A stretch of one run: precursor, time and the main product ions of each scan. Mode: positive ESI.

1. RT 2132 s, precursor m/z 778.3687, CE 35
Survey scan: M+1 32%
(321.381 698)
(344.306 271)
(346.202 336)
(438.178 226)
(439.091 564)
(443.238 436)
(449.329 239)
(453.504 445)
(535.951 233)
(546.331 383)
(575.546 306)
(602.225 568)
(672.514 999)
(685.070 357)
(692.556 351)
(697.797 336)
(716.735 342)
(728.398 453)
(730.315 256)
(733.577 765)
(742.232 923)
(752.304 984)

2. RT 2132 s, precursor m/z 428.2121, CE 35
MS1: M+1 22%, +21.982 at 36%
(135.065 338)
(149.953 54)
(213.101 139)
(231.102 198)
(243.049 43)
(266.065 40)
(282.167 73)
(295.075 999)
(296.135 503)
(329.042 46)
(346.987 220)
(364.366 56)
(365.057 136)
(410.427 87)
(419.076 64)

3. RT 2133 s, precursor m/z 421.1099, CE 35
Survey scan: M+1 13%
(377.170 999)

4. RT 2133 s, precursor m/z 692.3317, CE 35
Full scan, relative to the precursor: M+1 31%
(249.186 300)
(310.366 227)
(416.495 340)
(444.365 238)
(472.266 202)
(485.218 299)
(530.582 206)
(559.888 848)
(560.599 513)
(574.828 361)
(605.155 362)
(625.931 999)
(635.435 223)
(643.279 259)
(645.525 308)
(646.364 400)
(648.238 250)
(649.115 347)
(656.499 381)
(661.910 759)
(672.291 599)
(674.191 901)

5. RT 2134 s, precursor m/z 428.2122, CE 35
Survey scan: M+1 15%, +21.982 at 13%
(135.064 616)
(150.191 69)
(213.087 145)
(231.125 333)
(243.137 121)
(265.824 62)
(295.060 999)
(296.178 533)
(312.312 50)
(328.958 60)
(346.986 379)
(364.878 370)
(382.066 64)
(383.042 47)
(409.475 165)
(410.351 158)

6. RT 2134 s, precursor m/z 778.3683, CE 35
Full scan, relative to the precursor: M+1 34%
(290.082 91)
(317.330 285)
(368.178 166)
(390.359 75)
(406.659 90)
(409.352 178)
(435.323 121)
(436.467 87)
(443.742 107)
(525.831 174)
(549.232 77)
(562.250 218)
(570.093 98)
(586.216 82)
(606.937 248)
(669.369 150)
(683.290 115)
(712.554 135)
(734.514 162)
(739.367 184)
(742.704 107)
(760.253 999)

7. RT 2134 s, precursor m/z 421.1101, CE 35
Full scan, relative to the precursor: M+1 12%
(377.172 999)

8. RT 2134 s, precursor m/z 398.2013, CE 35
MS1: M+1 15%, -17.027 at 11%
(130.952 196)
(161.120 54)
(162.997 656)
(201.056 120)
(205.070 53)
(219.025 148)
(237.143 999)
(294.973 159)
(296.034 89)
(381.211 54)

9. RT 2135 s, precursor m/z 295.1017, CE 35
(97.007 210)
(114.985 420)
(120.128 133)
(126.948 94)
(132.921 226)
(144.936 422)
(150.097 847)
(162.855 246)
(166.096 693)
(174.995 74)
(204.949 99)
(217.071 52)
(230.979 54)
(241.081 198)
(248.996 368)
(250.153 86)
(258.998 558)
(267.229 48)
(276.208 88)
(277.133 999)
(278.050 67)
(280.148 68)

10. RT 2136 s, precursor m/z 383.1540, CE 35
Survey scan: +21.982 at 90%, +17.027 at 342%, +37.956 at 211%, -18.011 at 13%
(203.144 41)
(221.144 366)
(231.007 58)
(233.191 66)
(243.076 42)
(269.121 41)
(295.027 44)
(336.987 111)
(338.820 42)
(347.263 114)
(348.364 57)
(354.977 70)
(365.074 999)
(366.201 120)
(373.682 56)
(374.357 105)

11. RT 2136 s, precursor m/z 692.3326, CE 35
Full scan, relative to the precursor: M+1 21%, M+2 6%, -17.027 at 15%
(327.397 248)
(471.244 249)
(494.469 242)
(497.464 246)
(509.839 269)
(516.259 330)
(530.595 251)
(541.466 261)
(556.085 185)
(559.745 181)
(572.055 285)
(576.548 348)
(621.115 310)
(622.145 655)
(627.783 363)
(641.318 189)
(657.498 287)
(662.925 503)
(666.227 412)
(674.261 999)
(677.054 403)
(681.615 370)

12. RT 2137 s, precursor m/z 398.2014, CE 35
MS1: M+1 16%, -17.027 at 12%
(131.027 237)
(161.016 46)
(163.000 707)
(201.074 147)
(219.025 198)
(237.021 999)
(258.967 59)
(295.014 143)
(296.076 80)
(380.324 68)
(381.231 62)

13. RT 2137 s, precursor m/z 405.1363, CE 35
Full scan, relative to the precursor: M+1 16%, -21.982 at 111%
(319.136 62)
(361.176 999)

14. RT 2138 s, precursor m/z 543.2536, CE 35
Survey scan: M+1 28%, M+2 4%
(160.986 999)

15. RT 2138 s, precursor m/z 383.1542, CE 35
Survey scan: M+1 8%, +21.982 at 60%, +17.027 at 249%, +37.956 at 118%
(221.091 305)
(323.277 92)
(337.165 126)
(347.045 144)
(354.948 70)
(362.729 66)
(365.043 999)
(365.805 72)
(374.323 99)

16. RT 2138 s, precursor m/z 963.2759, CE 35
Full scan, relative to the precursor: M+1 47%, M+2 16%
(286.164 90)
(301.188 999)

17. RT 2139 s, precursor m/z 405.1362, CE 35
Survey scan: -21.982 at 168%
(319.267 64)
(361.205 999)

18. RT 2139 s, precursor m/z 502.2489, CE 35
(200.821 219)
(280.807 143)
(302.309 227)
(321.319 448)
(322.145 277)
(326.092 128)
(335.324 187)
(338.083 417)
(355.260 245)
(370.209 154)
(405.754 165)
(411.427 320)
(456.251 216)
(466.351 169)
(472.277 166)
(482.891 217)
(483.689 139)
(484.372 999)
(485.191 157)
(485.849 219)
(492.172 135)
(492.851 334)

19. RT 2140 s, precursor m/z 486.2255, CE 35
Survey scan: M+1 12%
(146.949 186)
(147.976 111)
(162.855 70)
(191.213 73)
(305.279 127)
(308.949 105)
(310.069 166)
(320.906 317)
(321.973 376)
(324.287 79)
(335.218 71)
(338.309 76)
(339.012 999)
(340.041 195)
(353.094 91)
(354.116 91)
(356.960 112)
(371.064 77)
(378.437 69)
(467.556 239)
(468.247 515)
(476.668 189)

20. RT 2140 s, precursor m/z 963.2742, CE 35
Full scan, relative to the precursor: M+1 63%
(286.128 95)
(301.109 999)
(801.291 43)

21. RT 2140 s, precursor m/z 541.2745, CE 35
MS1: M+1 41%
(161.070 999)
(363.303 65)
(365.298 83)
(394.867 56)
(475.800 84)
(481.236 55)
(482.482 40)
(493.340 46)
(495.258 59)
(505.478 44)
(522.575 88)
(523.367 178)
(527.041 328)
(528.031 62)
(532.460 87)

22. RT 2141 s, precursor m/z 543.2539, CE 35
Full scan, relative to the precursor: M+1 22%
(161.026 999)
(162.035 103)

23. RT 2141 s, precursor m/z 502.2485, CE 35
(162.867 168)
(294.329 139)
(321.172 999)
(322.235 367)
(326.162 173)
(338.278 210)
(339.118 417)
(340.212 549)
(356.974 183)
(371.335 166)
(373.215 230)
(387.306 206)
(392.046 252)
(412.355 177)
(427.108 177)
(457.375 158)
(458.312 375)
(480.416 207)
(481.147 197)
(484.291 858)
(485.296 149)
(493.770 248)

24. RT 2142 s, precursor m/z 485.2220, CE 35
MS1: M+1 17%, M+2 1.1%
(146.949 201)
(147.949 189)
(162.189 74)
(190.081 70)
(238.239 69)
(299.795 108)
(308.215 106)
(309.860 60)
(320.752 255)
(321.717 204)
(323.848 139)
(335.277 54)
(339.162 999)
(340.071 202)
(354.276 222)
(357.055 209)
(423.104 142)
(438.396 66)
(442.330 69)
(468.267 576)
(472.316 70)
(477.563 83)

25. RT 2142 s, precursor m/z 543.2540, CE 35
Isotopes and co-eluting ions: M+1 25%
(161.017 999)
(162.116 126)

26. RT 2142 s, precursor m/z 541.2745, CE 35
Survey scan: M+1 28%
(161.060 999)
(363.262 75)
(364.955 106)
(487.551 170)
(495.238 71)
(523.274 168)
(527.120 206)
(528.153 70)
(531.941 63)

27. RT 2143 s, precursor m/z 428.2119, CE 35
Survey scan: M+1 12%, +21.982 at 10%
(135.117 84)
(163.083 102)
(179.977 42)
(195.021 114)
(218.930 55)
(224.943 874)
(250.814 124)
(268.107 72)
(280.294 303)
(280.954 999)
(283.147 220)
(295.103 60)
(301.003 186)
(347.993 62)
(355.124 124)
(356.944 404)
(365.901 48)
(411.325 68)
(412.443 253)
(413.089 122)
(421.016 67)

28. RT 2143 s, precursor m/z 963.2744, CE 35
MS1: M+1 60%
(286.153 92)
(301.094 999)
(302.206 125)

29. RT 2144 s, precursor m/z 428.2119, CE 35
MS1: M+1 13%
(135.020 47)
(162.936 64)
(194.905 112)
(224.954 796)
(231.127 48)
(250.198 53)
(250.962 100)
(258.852 60)
(280.823 999)
(283.100 206)
(294.922 114)
(301.082 168)
(347.999 56)
(355.276 80)
(356.780 233)
(412.276 181)
(412.928 107)

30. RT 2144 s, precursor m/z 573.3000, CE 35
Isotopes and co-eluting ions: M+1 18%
(160.987 68)
(245.210 107)
(363.399 72)
(370.308 42)
(377.324 225)
(411.339 82)
(434.275 44)
(439.116 68)
(441.368 999)
(474.558 58)
(483.336 115)
(513.531 98)
(519.314 61)
(525.077 42)
(545.605 58)
(554.408 88)
(555.331 195)
(562.451 51)

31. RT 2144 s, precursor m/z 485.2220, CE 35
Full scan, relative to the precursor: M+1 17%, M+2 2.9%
(143.986 999)
(147.097 118)
(161.074 920)
(239.197 105)
(304.739 81)
(310.280 68)
(319.331 64)
(322.189 96)
(325.158 70)
(327.384 66)
(335.141 142)
(338.991 128)
(339.989 122)
(340.993 123)
(355.103 97)
(411.881 99)
(433.167 90)
(442.376 66)
(443.080 200)
(451.168 72)
(469.096 353)
(470.290 80)

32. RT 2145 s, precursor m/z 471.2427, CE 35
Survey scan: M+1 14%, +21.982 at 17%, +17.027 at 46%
(143.950 101)
(146.855 166)
(165.022 108)
(283.188 124)
(288.103 77)
(291.137 71)
(295.231 100)
(304.978 143)
(309.101 424)
(325.051 120)
(326.893 107)
(339.004 182)
(379.065 256)
(424.980 74)
(425.820 102)
(427.298 262)
(435.329 153)
(448.959 101)
(452.493 200)
(453.206 999)
(454.212 100)
(461.796 73)

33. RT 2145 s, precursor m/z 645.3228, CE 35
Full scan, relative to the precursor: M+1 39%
(263.244 270)
(285.169 146)
(454.419 165)
(464.122 163)
(469.092 227)
(473.006 129)
(483.368 315)
(484.944 999)
(508.262 129)
(511.075 175)
(547.113 131)
(569.853 182)
(572.436 563)
(583.825 304)
(598.269 134)
(599.553 173)
(623.846 131)
(626.201 482)
(627.402 968)
(628.750 148)
(632.490 125)
(636.051 269)

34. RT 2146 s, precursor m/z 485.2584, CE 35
(144.950 67)
(146.987 613)
(162.978 210)
(302.916 52)
(304.974 240)
(308.182 128)
(308.878 410)
(320.087 116)
(320.883 986)
(322.144 47)
(322.884 95)
(338.235 109)
(338.902 999)
(352.962 76)
(466.786 120)

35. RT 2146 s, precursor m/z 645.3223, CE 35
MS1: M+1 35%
(287.288 250)
(315.150 221)
(338.895 204)
(353.094 258)
(438.025 182)
(464.240 232)
(465.443 384)
(481.298 276)
(482.402 210)
(484.442 398)
(485.229 425)
(508.260 194)
(512.019 260)
(542.778 170)
(553.911 181)
(569.277 204)
(572.175 999)
(622.573 368)
(626.254 825)
(627.255 862)
(633.080 286)
(636.115 511)

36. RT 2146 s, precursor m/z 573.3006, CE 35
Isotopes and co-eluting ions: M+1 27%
(161.084 52)
(197.005 55)
(231.099 60)
(245.273 130)
(342.273 78)
(363.312 77)
(377.309 87)
(411.263 97)
(441.331 999)
(460.159 77)
(464.795 52)
(483.387 60)
(507.759 131)
(519.961 64)
(539.031 56)
(545.441 103)
(547.480 114)
(548.491 56)
(553.505 77)
(555.288 141)
(560.492 121)
(564.013 255)

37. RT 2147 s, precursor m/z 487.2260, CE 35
(144.073 923)
(161.067 999)
(205.828 58)
(239.095 41)
(320.929 60)
(321.996 97)
(325.121 70)
(327.243 64)
(340.068 112)
(425.247 41)
(443.379 71)
(468.160 100)
(469.117 108)
(477.395 109)

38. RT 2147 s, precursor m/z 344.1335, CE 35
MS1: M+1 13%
(147.055 699)
(164.996 999)
(180.100 110)
(181.974 94)
(308.825 222)
(326.342 59)

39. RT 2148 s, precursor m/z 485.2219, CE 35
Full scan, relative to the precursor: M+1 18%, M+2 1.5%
(144.857 121)
(146.983 570)
(162.968 218)
(302.871 84)
(305.163 317)
(308.126 127)
(308.910 381)
(320.056 100)
(320.862 999)
(322.097 49)
(323.113 93)
(338.154 51)
(338.975 952)
(353.187 84)
(466.848 112)

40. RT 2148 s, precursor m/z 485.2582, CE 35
(145.036 71)
(146.938 517)
(159.109 41)
(162.961 214)
(302.792 42)
(305.113 310)
(308.863 525)
(320.280 182)
(320.921 855)
(323.217 48)
(338.965 999)
(467.057 112)

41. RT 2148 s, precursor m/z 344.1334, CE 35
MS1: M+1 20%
(146.989 683)
(164.975 999)
(180.105 109)
(181.961 92)
(309.037 170)
(326.375 45)

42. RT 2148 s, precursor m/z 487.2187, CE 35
(143.053 178)
(144.073 787)
(161.045 999)
(206.110 72)
(322.979 73)
(324.948 65)
(327.231 51)
(414.256 54)
(441.259 49)
(443.147 53)
(457.249 41)
(468.392 141)
(469.344 155)
(477.885 56)

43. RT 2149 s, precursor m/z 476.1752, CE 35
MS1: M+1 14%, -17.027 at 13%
(147.022 351)
(150.056 59)
(165.048 589)
(189.108 234)
(206.983 301)
(243.104 79)
(261.006 194)
(279.157 999)
(295.010 69)
(296.826 162)
(308.984 314)
(312.126 122)
(326.051 115)
(326.826 390)
(328.112 65)
(329.133 65)
(344.222 180)
(345.267 73)
(346.198 153)
(347.229 145)
(457.282 114)
(458.299 173)

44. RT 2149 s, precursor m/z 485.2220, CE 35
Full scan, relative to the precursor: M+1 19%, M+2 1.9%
(144.992 101)
(146.956 634)
(162.930 192)
(287.025 45)
(303.112 49)
(305.090 312)
(308.283 63)
(308.962 484)
(320.176 221)
(320.926 999)
(322.348 42)
(323.026 84)
(338.204 117)
(338.927 897)
(353.061 69)
(467.025 115)

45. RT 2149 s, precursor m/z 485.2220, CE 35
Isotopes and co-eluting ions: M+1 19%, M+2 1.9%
(143.168 63)
(144.074 999)
(160.981 999)
(321.956 43)
(340.714 46)
(468.546 66)

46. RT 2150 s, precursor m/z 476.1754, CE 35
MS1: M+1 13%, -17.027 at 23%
(147.027 477)
(150.103 112)
(164.960 749)
(189.067 269)
(207.026 333)
(243.127 97)
(258.907 97)
(261.116 117)
(279.195 999)
(296.887 198)
(308.263 94)
(309.102 264)
(312.181 144)
(325.695 48)
(326.719 626)
(329.209 77)
(344.003 150)
(345.272 57)
(346.125 129)
(347.280 136)
(457.185 74)
(458.327 170)

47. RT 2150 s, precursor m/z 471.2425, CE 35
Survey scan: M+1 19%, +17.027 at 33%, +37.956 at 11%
(144.078 172)
(146.851 213)
(161.034 173)
(162.187 123)
(164.952 93)
(176.916 134)
(283.195 252)
(305.134 108)
(309.204 326)
(325.047 81)
(327.235 83)
(338.945 177)
(340.307 101)
(355.063 130)
(384.395 85)
(427.028 205)
(435.291 350)
(452.354 173)
(453.198 999)
(454.237 213)
(461.396 99)
(462.666 118)

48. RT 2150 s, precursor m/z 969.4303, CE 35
(421.385 96)
(434.391 500)
(558.444 294)
(564.219 242)
(568.365 118)
(609.438 267)
(625.365 71)
(643.256 105)
(647.782 159)
(659.133 229)
(694.202 150)
(726.663 357)
(756.258 96)
(783.092 155)
(794.530 196)
(805.315 243)
(836.918 354)
(853.076 999)
(869.479 271)
(933.563 422)
(957.745 900)

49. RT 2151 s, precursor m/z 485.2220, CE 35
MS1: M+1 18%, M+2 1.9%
(143.149 91)
(143.984 930)
(161.051 999)
(321.821 52)
(339.019 72)
(339.958 79)
(468.227 107)
(469.319 47)

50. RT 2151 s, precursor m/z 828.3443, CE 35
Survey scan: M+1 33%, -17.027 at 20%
(438.520 119)
(445.083 133)
(463.268 96)
(482.247 105)
(489.282 120)
(502.171 86)
(562.230 212)
(580.496 149)
(600.237 124)
(648.504 238)
(652.819 155)
(688.601 197)
(695.573 188)
(696.498 370)
(711.614 174)
(742.435 164)
(756.126 85)
(779.946 92)
(786.131 215)
(795.151 999)
(810.549 274)
(814.557 732)

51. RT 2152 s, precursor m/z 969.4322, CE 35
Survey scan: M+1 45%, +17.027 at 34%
(359.268 109)
(377.446 135)
(378.807 73)
(455.069 150)
(484.680 266)
(516.327 46)
(545.204 315)
(553.344 72)
(555.308 106)
(568.380 297)
(579.399 56)
(583.212 125)
(597.752 116)
(635.437 268)
(756.881 106)
(793.450 179)
(837.160 162)
(925.408 999)
(950.358 195)
(951.787 233)
(954.960 856)

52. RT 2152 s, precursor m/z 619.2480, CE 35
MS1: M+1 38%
(260.020 181)
(351.028 124)
(368.714 140)
(397.305 212)
(408.271 222)
(426.790 214)
(437.536 221)
(442.315 140)
(444.490 117)
(452.798 122)
(457.479 250)
(459.165 124)
(471.511 272)
(483.862 139)
(485.474 239)
(487.125 347)
(495.717 127)
(583.229 130)
(587.870 163)
(600.330 883)
(601.339 999)
(607.030 121)

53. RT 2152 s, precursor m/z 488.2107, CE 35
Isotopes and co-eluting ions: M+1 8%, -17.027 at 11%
(143.947 999)
(145.004 268)
(161.002 976)
(162.030 363)
(170.093 48)
(260.118 48)
(327.257 125)
(341.078 69)
(355.217 46)
(442.505 42)
(469.316 92)
(470.311 150)

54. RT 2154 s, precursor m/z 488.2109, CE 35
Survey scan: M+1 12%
(143.001 77)
(144.008 921)
(145.051 238)
(160.977 999)
(162.078 323)
(327.300 55)
(465.893 58)
(469.336 76)
(470.345 90)
(481.292 65)

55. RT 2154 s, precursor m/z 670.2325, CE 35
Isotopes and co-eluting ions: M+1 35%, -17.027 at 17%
(278.227 207)
(353.208 197)
(374.229 255)
(430.203 245)
(454.534 201)
(456.482 133)
(494.303 138)
(508.090 129)
(512.508 123)
(555.011 121)
(572.164 194)
(580.203 133)
(617.786 149)
(635.314 131)
(638.571 160)
(639.747 279)
(640.348 357)
(641.468 139)
(648.679 148)
(651.231 487)
(652.298 999)
(662.369 258)

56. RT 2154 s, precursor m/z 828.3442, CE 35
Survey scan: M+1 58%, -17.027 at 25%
(295.018 124)
(344.386 166)
(416.306 220)
(505.299 225)
(509.462 171)
(549.551 157)
(582.558 99)
(599.523 300)
(620.968 142)
(624.556 176)
(668.516 214)
(682.765 130)
(707.514 422)
(708.891 238)
(713.478 373)
(731.741 155)
(768.477 152)
(773.886 104)
(798.128 459)
(809.768 262)
(810.613 999)
(811.377 197)

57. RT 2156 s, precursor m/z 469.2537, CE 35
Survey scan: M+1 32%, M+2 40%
(144.031 908)
(160.986 999)
(305.050 101)
(451.336 75)

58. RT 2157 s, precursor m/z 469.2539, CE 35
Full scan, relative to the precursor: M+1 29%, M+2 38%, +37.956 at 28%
(142.852 58)
(143.999 902)
(160.991 999)
(305.108 41)
(424.928 64)
(450.860 50)

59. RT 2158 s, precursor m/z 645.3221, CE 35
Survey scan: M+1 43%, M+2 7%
(263.236 245)
(270.330 165)
(308.959 225)
(320.996 481)
(323.722 195)
(338.951 615)
(403.390 185)
(466.248 289)
(470.306 153)
(482.435 164)
(483.469 174)
(484.429 762)
(485.152 999)
(486.158 153)
(508.186 385)
(511.044 259)
(528.216 180)
(590.155 205)
(601.854 170)
(602.966 157)
(627.284 509)
(628.332 720)

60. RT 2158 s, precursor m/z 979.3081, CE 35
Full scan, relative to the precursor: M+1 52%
(287.032 205)
(299.897 247)
(491.403 273)
(516.178 525)
(554.413 349)
(626.375 239)
(643.181 145)
(651.594 276)
(660.893 165)
(663.579 236)
(671.688 432)
(699.352 166)
(769.870 593)
(773.582 143)
(817.625 474)
(845.561 299)
(892.256 302)
(913.587 650)
(921.392 999)
(941.911 692)
(943.238 258)
(945.558 386)

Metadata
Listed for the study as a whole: Petroselinum crispum, blank sample
Acquired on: LTQ-FT (Thermo Fisher Scientific)
Sample: cultivar: Paramount; tissue: shoot; organism: Petroselinum crispum; treatment: cultivation shelf grown
Study: LC-MS analysis of parsley
Accession: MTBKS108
